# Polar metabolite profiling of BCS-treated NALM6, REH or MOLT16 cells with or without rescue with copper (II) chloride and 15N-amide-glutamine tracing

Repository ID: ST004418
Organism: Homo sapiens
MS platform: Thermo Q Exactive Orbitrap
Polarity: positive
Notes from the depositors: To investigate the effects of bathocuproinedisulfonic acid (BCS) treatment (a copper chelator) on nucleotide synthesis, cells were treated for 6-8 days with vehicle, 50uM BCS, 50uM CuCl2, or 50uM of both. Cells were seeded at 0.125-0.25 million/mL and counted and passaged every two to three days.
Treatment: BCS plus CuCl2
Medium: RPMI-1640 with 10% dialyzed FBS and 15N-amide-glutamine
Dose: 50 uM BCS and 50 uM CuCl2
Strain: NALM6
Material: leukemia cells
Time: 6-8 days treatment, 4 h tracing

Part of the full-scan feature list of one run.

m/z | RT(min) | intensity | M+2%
168.077 | 7.02 | 1.4e5 | -
123.097 | 7.04 | 1.2e5 | -
72.081 | 7.07 | 4.1e5 | -
132.095 | 7.07 | 2.8e5 | -
177.088 | 7.07 | 2.5e5 | -
115.123 | 7.07 | 6.6e4 | -
85.076 | 7.12 | 5.2e5 | -
804.939 | 7.12 | 2.4e5 | -
240.109 | 7.12 | 1.5e5 | -
820.914 | 7.12 | 7.0e4 | -
224.039 | 7.12 | 6.0e4 | -
413.140 | 7.12 | 5.6e4 | -
440.942 | 7.14 | 4.6e5 | 11
116.066 | 7.14 | 3.3e5 | -
408.970 | 7.14 | 3.2e5 | -
173.201 | 7.14 | 3.0e5 | -
513.085 | 7.14 | 7.5e4 | -
424.944 | 7.14 | 7.2e4 | -
462.361 | 7.14 | 6.8e4 | -
858.890 | 7.14 | 6.8e4 | -
116.056 | 7.14 | 5.2e4 | -
469.028 | 7.14 | 5.1e4 | -
436.141 | 7.17 | 2.3e5 | -
220.094 | 7.17 | 1.8e5 | -
449.223 | 7.17 | 6.2e4 | -
230.186 | 7.19 | 3.5e5 | -
206.077 | 7.19 | 2.5e5 | -
161.165 | 7.19 | 1.3e5 | -
183.062 | 7.19 | 1.2e5 | -
456.916 | 7.19 | 1.1e5 | -
199.001 | 7.19 | 9.9e4 | -
155.974 | 7.19 | 9.3e4 | -
518.257 | 7.19 | 8.8e4 | -
176.140 | 7.19 | 8.0e4 | -
335.156 | 7.19 | 6.0e4 | -
174.998 | 7.19 | 5.4e4 | -
181.029 | 7.22 | 5.7e5 | -
197.001 | 7.22 | 4.6e5 | -
444.378 | 7.22 | 2.0e5 | -
140.002 | 7.22 | 1.5e5 | -
242.124 | 7.22 | 1.4e5 | -
124.024 | 7.22 | 1.4e5 | -
222.055 | 7.22 | 1.2e5 | -
166.052 | 7.22 | 1.2e5 | -
209.003 | 7.22 | 9.8e4 | -
239.087 | 7.22 | 5.5e4 | -
272.185 | 7.22 | 5.1e4 | -
248.112 | 7.24 | 7.4e4 | -
122.080 | 7.24 | 7.3e4 | -
146.165 | 7.24 | 6.1e4 | -
435.218 | 7.24 | 5.4e4 | -
279.100 | 7.24 | 5.2e4 | -
261.143 | 7.27 | 6.2e5 | -
214.032 | 7.27 | 4.2e5 | -
388.986 | 7.27 | 3.9e5 | -
189.087 | 7.27 | 2.6e5 | -
88.112 | 7.27 | 2.5e5 | -
410.967 | 7.27 | 1.7e5 | -
190.084 | 7.27 | 1.6e5 | -
172.061 | 7.27 | 1.3e5 | -
244.081 | 7.27 | 1.2e5 | -
277.054 | 7.27 | 1.1e5 | -
259.104 | 7.27 | 1.0e5 | -
164.092 | 7.27 | 9.1e4 | -
258.107 | 7.27 | 8.6e4 | -
304.149 | 7.27 | 8.0e4 | -
256.081 | 7.27 | 7.5e4 | -
318.164 | 7.27 | 6.9e4 | -
432.148 | 7.27 | 6.7e4 | -
186.040 | 7.27 | 6.3e4 | -
101.115 | 7.27 | 5.7e4 | -
231.133 | 7.27 | 5.2e4 | -
139.050 | 7.29 | 6.3e5 | -
157.061 | 7.29 | 5.6e5 | -
75.076 | 7.29 | 5.0e5 | -
187.108 | 7.29 | 4.3e5 | -
367.003 | 7.29 | 3.9e5 | -
241.154 | 7.29 | 3.5e5 | -
217.082 | 7.29 | 2.9e5 | -
217.118 | 7.29 | 2.7e5 | -
806.937 | 7.29 | 2.1e5 | -
776.961 | 7.29 | 2.0e5 | -
160.133 | 7.29 | 1.7e5 | -
191.103 | 7.29 | 1.5e5 | -
157.097 | 7.29 | 1.5e5 | -
361.123 | 7.29 | 1.3e5 | -
373.122 | 7.29 | 1.3e5 | -
317.085 | 7.29 | 1.2e5 | -
559.996 | 7.29 | 1.1e5 | -
199.072 | 7.29 | 9.3e4 | -
271.092 | 7.29 | 9.2e4 | -
236.998 | 7.29 | 8.2e4 | -
288.069 | 7.29 | 8.0e4 | -
404.959 | 7.29 | 7.9e4 | -
302.085 | 7.29 | 7.6e4 | -
348.993 | 7.29 | 7.5e4 | -
260.196 | 7.29 | 7.4e4 | -
785.954 | 7.29 | 7.1e4 | -
241.081 | 7.29 | 6.9e4 | -
331.062 | 7.29 | 6.7e4 | -
371.313 | 7.29 | 5.9e4 | -
200.056 | 7.29 | 5.7e4 | -
145.134 | 7.29 | 5.6e4 | -
270.058 | 7.29 | 5.1e4 | -
328.062 | 7.31 | 3.3e5 | -
121.081 | 7.31 | 3.1e5 | -
538.005 | 7.31 | 3.0e5 | -
184.061 | 7.31 | 2.5e5 | -
258.060 | 7.31 | 2.4e5 | -
421.144 | 7.31 | 2.4e5 | -
190.108 | 7.31 | 2.3e5 | -
233.065 | 7.31 | 1.6e5 | -
168.069 | 7.31 | 9.1e4 | -
379.003 | 7.31 | 8.9e4 | -
636.038 | 7.31 | 8.2e4 | -
205.082 | 7.31 | 7.4e4 | -
288.195 | 7.31 | 7.2e4 | -
326.106 | 7.31 | 7.1e4 | -
121.088 | 7.31 | 6.5e4 | -
295.210 | 7.31 | 6.3e4 | -
218.066 | 7.31 | 5.9e4 | -
241.117 | 7.31 | 5.5e4 | -
158.165 | 7.31 | 5.4e4 | -
146.118 | 7.31 | 5.2e4 | -
272.075 | 7.34 | 2.0e5 | -
434.127 | 7.34 | 2.0e5 | -
242.066 | 7.34 | 1.5e5 | -
155.010 | 7.34 | 8.0e4 | -
542.961 | 7.34 | 6.9e4 | -
404.117 | 7.34 | 6.1e4 | -
344.036 | 7.34 | 5.8e4 | -
229.081 | 7.36 | 2.3e5 | -
116.063 | 7.36 | 1.4e5 | -
278.099 | 7.36 | 1.3e5 | -
118.077 | 7.36 | 1.2e5 | -
130.123 | 7.36 | 1.2e5 | -
359.252 | 7.36 | 1.0e5 | -
116.057 | 7.36 | 9.9e4 | -
307.112 | 7.36 | 9.0e4 | -
116.104 | 7.36 | 8.4e4 | -
357.080 | 7.36 | 7.0e4 | -
315.068 | 7.36 | 5.5e4 | -
275.087 | 7.36 | 5.2e4 | -
116.075 | 7.39 | 5.3e5 | -
316.064 | 7.39 | 8.9e4 | -
347.096 | 7.39 | 8.2e4 | -
283.078 | 7.39 | 5.8e4 | -
506.347 | 7.39 | 5.2e4 | -
319.063 | 7.41 | 4.4e5 | -
501.390 | 7.41 | 8.3e4 | -
457.111 | 7.41 | 6.2e4 | -
293.086 | 7.41 | 5.9e4 | -
384.151 | 7.44 | 4.8e5 | -
174.998 | 7.44 | 2.3e5 | -
442.098 | 7.44 | 7.4e4 | -
415.027 | 7.44 | 5.3e4 | -
228.050 | 7.46 | 1.8e5 | -
341.046 | 7.46 | 1.6e5 | -
174.077 | 7.46 | 1.6e5 | -
189.124 | 7.46 | 1.2e5 | -
214.071 | 7.46 | 7.2e4 | -
288.075 | 7.46 | 6.9e4 | -
289.071 | 7.49 | 3.1e5 | -
786.159 | 7.49 | 2.0e5 | 43
499.067 | 7.49 | 1.9e5 | -
149.044 | 7.49 | 1.4e5 | -
322.075 | 7.49 | 1.4e5 | -
485.070 | 7.49 | 1.4e5 | -
87.044 | 7.49 | 8.6e4 | -
163.076 | 7.49 | 6.9e4 | -
290.268 | 7.49 | 6.3e4 | -
320.067 | 7.49 | 6.3e4 | -
308.133 | 7.51 | 5.0e5 | -
389.030 | 7.51 | 2.2e5 | -
183.029 | 7.51 | 1.9e5 | -
555.110 | 7.51 | 1.8e5 | -
141.018 | 7.51 | 1.8e5 | -
155.034 | 7.51 | 1.2e5 | -
463.088 | 7.51 | 1.1e5 | -
349.038 | 7.51 | 9.6e4 | -
506.256 | 7.51 | 8.9e4 | -
267.046 | 7.51 | 6.5e4 | -
103.039 | 7.51 | 6.3e4 | -
125.023 | 7.51 | 6.2e4 | -
368.050 | 7.51 | 6.1e4 | -
181.050 | 7.51 | 5.7e4 | -
287.061 | 7.51 | 5.7e4 | -
154.098 | 7.54 | 6.0e5 | -
151.098 | 7.54 | 5.8e5 | -
122.071 | 7.54 | 5.2e5 | -
814.930 | 7.54 | 4.4e5 | -
110.071 | 7.54 | 4.1e5 | -
127.087 | 7.54 | 4.0e5 | -
138.103 | 7.54 | 4.0e5 | -
163.098 | 7.54 | 3.9e5 | -
321.127 | 7.54 | 3.9e5 | -
87.092 | 7.54 | 3.8e5 | -
418.960 | 7.54 | 3.4e5 | -
150.103 | 7.54 | 3.3e5 | -
179.093 | 7.54 | 3.3e5 | -
